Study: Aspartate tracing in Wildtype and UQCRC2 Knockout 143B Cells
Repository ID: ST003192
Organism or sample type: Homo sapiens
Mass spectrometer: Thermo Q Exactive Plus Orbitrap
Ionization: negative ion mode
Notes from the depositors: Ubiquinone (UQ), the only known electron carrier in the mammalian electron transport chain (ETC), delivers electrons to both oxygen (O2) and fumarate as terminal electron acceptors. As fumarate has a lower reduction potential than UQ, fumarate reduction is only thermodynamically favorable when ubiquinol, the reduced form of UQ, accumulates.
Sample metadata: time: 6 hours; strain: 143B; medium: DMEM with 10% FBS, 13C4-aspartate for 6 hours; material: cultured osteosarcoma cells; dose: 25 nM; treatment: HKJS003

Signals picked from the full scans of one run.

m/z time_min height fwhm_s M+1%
137.023 2.46 5.1e4 58 -
125.898 2.46 3.7e4 9 -
84.950 2.46 3.7e4 51 -
99.080 2.46 3.6e4 41 -
99.924 2.46 3.3e4 108 -
156.138 2.46 3.0e4 35 -
849.603 2.46 2.4e4 6 -
157.115 2.49 7.4e4 12 -
93.030 2.49 3.0e4 54 -
111.080 2.49 2.8e4 20 -
215.055 2.49 2.3e4 18 -
157.129 2.51 7.5e4 15 -
84.989 2.51 3.7e4 12 -
233.102 2.51 3.3e4 45 -
93.000 2.51 2.8e4 32 -
121.039 2.53 2.3e5 10 -
171.011 2.53 8.3e4 19 -
181.086 2.53 4.7e4 173 -
167.835 2.53 4.0e4 16 -
237.133 2.53 3.1e4 13 -
139.111 2.53 2.8e4 32 -
126.018 2.53 2.3e4 16 -
132.055 2.56 2.1e5 6 -
91.029 2.56 1.2e5 12 -
121.050 2.56 8.8e4 6 -
148.050 2.56 8.7e4 4 -
120.055 2.56 8.5e4 6 -
92.024 2.56 7.3e4 13 -
82.040 2.56 5.9e4 6 -
81.044 2.56 5.7e4 12 -
99.018 2.56 3.2e4 16 -
187.060 2.56 3.2e4 60 -
179.055 2.56 3.2e4 49 -
164.107 2.56 3.1e4 6 -
211.097 2.56 2.7e4 12 -
139.039 2.56 2.6e4 9 -
108.020 2.58 5.0e4 4 -
114.935 2.58 4.8e4 4 -
157.128 2.61 7.3e4 13 -
198.953 2.61 3.0e4 12 -
181.991 2.61 2.9e4 12 -
102.063 2.61 2.7e4 16 -
105.988 2.63 6.6e4 12 -
96.976 2.63 3.3e4 44 -
127.896 2.63 2.8e4 6 -
126.091 2.63 2.4e4 29 -
107.035 2.66 2.4e5 6 -
139.006 2.66 6.7e4 67 -
125.899 2.66 4.8e4 6 -
150.066 2.66 3.8e4 6 -
136.050 2.66 3.8e4 6 -
165.018 2.66 3.7e4 89 -
144.073 2.66 3.5e4 32 -
124.050 2.66 3.4e4 20 -
198.112 2.66 3.0e4 41 -
105.934 2.66 2.5e4 6 -
215.164 2.66 2.4e4 9 -
113.096 2.66 2.4e4 9 -
90.008 2.68 2.3e5 31 -
134.046 2.68 1.6e5 29 -
118.040 2.68 8.8e4 15 -
131.034 2.68 8.6e4 35 -
157.115 2.68 7.8e4 13 -
132.866 2.68 5.2e4 138 -
105.033 2.68 4.1e4 61 -
108.020 2.68 4.0e4 7 -
169.833 2.68 3.7e4 38 -
186.084 2.68 2.8e4 7 -
204.123 2.71 4.8e4 23 -
119.034 2.71 3.5e4 96 -
794.554 2.71 3.3e4 20 -
157.132 2.71 3.2e4 7 -
157.129 2.73 7.0e4 6 -
251.018 2.73 4.5e4 12 -
121.039 2.75 2.3e5 32 -
157.116 2.75 7.1e4 9 -
114.935 2.75 5.9e4 7 -
108.020 2.75 4.2e4 6 -
162.957 2.75 3.6e4 52 -
284.061 2.75 2.7e4 132 -
112.998 2.75 2.3e4 9 -
123.007 2.75 2.3e4 7 -
220.064 2.78 5.6e4 35 -
179.070 2.78 3.1e4 67 -
157.116 2.80 7.6e4 10 -
170.117 2.80 4.7e4 243 -
214.188 2.80 3.9e4 29 -
143.914 2.80 3.2e4 29 -
134.035 2.80 3.2e4 6 -
159.029 2.80 2.5e4 15 -
150.055 2.83 2.8e4 10 -
201.149 2.83 2.6e4 55 -
219.983 2.83 2.5e4 10 -
117.927 2.85 3.8e4 60 -
165.054 2.85 3.6e4 99 -
186.084 2.85 2.7e4 13 -
195.102 2.85 2.7e4 29 -
126.091 2.85 2.7e4 17 -
113.034 2.85 2.3e4 7 -
235.133 2.86 2.5e4 154 -
